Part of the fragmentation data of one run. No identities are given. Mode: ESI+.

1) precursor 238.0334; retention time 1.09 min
**above 50% of base peak** 134.999, 98.978
**15-50%** 195.022, 153.009, 116.988
**4-15%** 174.985, 172.977, 152.947, 105.076, 95.056

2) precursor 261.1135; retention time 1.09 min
**above 50% of base peak** 153.008, 134.999
**15-50%** 171.019, 116.989, 98.978
**4-15%** 195.018, 177.008, 151.026, 150.970, 79.055

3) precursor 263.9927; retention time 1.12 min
**above 50% of base peak** 222.979, 181.026, 168.981, 153.012, 150.971, 116.990, 90.949
**15-50%** 151.975, 108.962, 98.979

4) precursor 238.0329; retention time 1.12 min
**above 50% of base peak** 153.009
**15-50%** 134.997, 116.989, 98.978
**4-15%** 215.004, 174.988, 171.023, 152.972, 105.037, 79.057

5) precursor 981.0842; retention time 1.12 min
**above 50% of base peak** 922.010
**15-50%** 789.979, 549.985, 453.962, 453.929, 436.947, 391.820, 266.933, 167.065, 148.979

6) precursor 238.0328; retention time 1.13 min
**above 50% of base peak** 153.009, 134.999
**15-50%** 116.989, 98.977
**4-15%** 215.009, 171.991, 171.019, 170.986, 117.990, 105.040

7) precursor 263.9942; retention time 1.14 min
**above 50% of base peak** 181.031, 167.977, 150.973, 139.024, 135.000, 108.960
**15-50%** 223.979, 184.958, 158.971, 137.039

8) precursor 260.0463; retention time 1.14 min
**above 50% of base peak** 153.009, 134.998
**15-50%** 195.022, 116.987, 98.978
**4-15%** 241.002, 154.014, 150.975, 149.963, 139.028

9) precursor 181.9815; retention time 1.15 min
**above 50% of base peak** 139.021
**15-50%** 181.981, 163.024, 158.965, 153.011, 121.969, 113.965, 101.012, 97.010, 78.954

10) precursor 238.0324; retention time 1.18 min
**above 50% of base peak** 153.010, 134.999
**15-50%** 170.983, 116.988, 98.978
**4-15%** 195.018, 177.037, 150.970, 139.019, 136.957

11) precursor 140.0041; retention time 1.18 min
**above 50% of base peak** 135.000, 96.997
**15-50%** 117.994, 116.989, 115.007, 104.003, 98.978, 93.069, 83.064, 79.057

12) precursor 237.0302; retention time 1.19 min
**above 50% of base peak** 153.009, 135.000, 116.988
**15-50%** 150.973, 98.977
**4-15%** 170.984, 168.982, 152.974, 151.972, 105.033

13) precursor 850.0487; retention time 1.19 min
**above 50% of base peak** 808.003
**15-50%** 809.005, 675.968, 245.938
**4-15%** 850.052, 693.995, 317.943, 246.924, 182.973, 148.003

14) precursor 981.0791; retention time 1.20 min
**above 50% of base peak** 922.008
**15-50%** 789.986, 247.932
**4-15%** 923.003, 818.616, 808.597, 563.975, 454.956, 433.944, 341.948

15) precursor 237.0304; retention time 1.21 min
**above 50% of base peak** 153.010, 134.998
**15-50%** 171.022, 116.987, 98.978, 90.950
**4-15%** 174.992, 168.983, 150.973, 132.960

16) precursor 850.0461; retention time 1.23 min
**above 50% of base peak** 808.000
**15-50%** 850.047
**4-15%** 809.007, 675.978, 583.964, 563.958, 359.941, 319.936, 247.943, 245.941

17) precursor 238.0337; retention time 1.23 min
**above 50% of base peak** 153.010, 134.999, 98.978
**15-50%** 170.981, 116.988, 105.035
**4-15%** 172.967, 171.021, 150.970, 95.052

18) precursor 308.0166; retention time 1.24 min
**above 50% of base peak** 224.981
**15-50%** 266.992, 223.980, 222.975, 206.980, 204.945, 203.941, 202.955, 149.002, 90.950

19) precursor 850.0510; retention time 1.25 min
**above 50% of base peak** 808.001
**15-50%** 809.000, 675.981
**4-15%** 810.018, 359.950, 299.927, 245.939, 236.964, 210.923, 155.003

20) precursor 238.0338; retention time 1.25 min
**above 50% of base peak** 153.008, 134.999, 116.988, 98.979
**15-50%** 195.021, 174.987, 150.969
**4-15%** 190.968, 169.107, 154.967

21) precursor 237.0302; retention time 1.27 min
**above 50% of base peak** 153.009, 134.998
**15-50%** 150.972, 116.989, 98.976
**4-15%** 190.969, 168.984, 155.013, 108.962, 105.037

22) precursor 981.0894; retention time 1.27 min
**above 50% of base peak** 922.005
**15-50%** 923.018, 818.026, 789.981, 565.961, 321.927, 318.888, 247.934, 166.031
**4-15%** 389.947

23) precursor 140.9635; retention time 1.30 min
**above 50% of base peak** 116.988, 98.978
**15-50%** 137.030, 136.952, 134.993, 107.964, 98.962, 97.993, 95.088
**4-15%** 119.020

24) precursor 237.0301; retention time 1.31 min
**above 50% of base peak** 153.009
**15-50%** 135.000, 116.988, 98.975
**4-15%** 170.981, 168.980, 151.973, 132.959, 108.963, 90.951

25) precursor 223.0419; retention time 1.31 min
**above 50% of base peak** 121.969
**15-50%** 181.028, 181.004, 158.969, 157.001, 156.010, 153.010, 138.032, 134.997, 120.980

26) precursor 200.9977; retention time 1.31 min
**above 50% of base peak** 153.009, 134.998, 116.988
**15-50%** 150.980, 118.970, 98.977
**4-15%** 176.982, 172.979, 171.019, 136.958

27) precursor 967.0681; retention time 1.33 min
**above 50% of base peak** 922.011
**15-50%** 923.016, 321.929, 173.992
**4-15%** 921.916, 790.006, 677.983, 420.796, 247.937, 104.992

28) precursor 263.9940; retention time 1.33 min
**above 50% of base peak** 181.032, 168.983, 163.026, 153.008, 150.973, 137.032, 90.951
**15-50%** 167.975, 116.992, 98.978

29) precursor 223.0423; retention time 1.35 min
**above 50% of base peak** 181.030, 174.984, 158.969, 140.957, 123.968, 121.969
**15-50%** 163.020, 138.993, 135.001, 96.963

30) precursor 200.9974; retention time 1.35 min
**above 50% of base peak** 153.009, 135.001, 116.988, 98.978
**15-50%** 177.991, 154.968, 150.961, 118.970
**4-15%** 176.982, 87.034

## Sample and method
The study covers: Mus musculus, Leishmania major
Instrument: maXis
Study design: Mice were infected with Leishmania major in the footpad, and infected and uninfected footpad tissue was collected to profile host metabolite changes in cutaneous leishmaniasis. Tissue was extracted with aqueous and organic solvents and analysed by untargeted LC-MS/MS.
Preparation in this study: Tissue homogenized with a bead in 50% methanol (aqueous), then 3:1 dichloromethane:methanol (organic). Kinetex C8 column, water/acetonitrile with 0.1% formic acid, maXis Impact HD QTOF, positive mode, data-dependent MS/MS.
Study: Molecular changes associated with cutaneous leishmaniasis
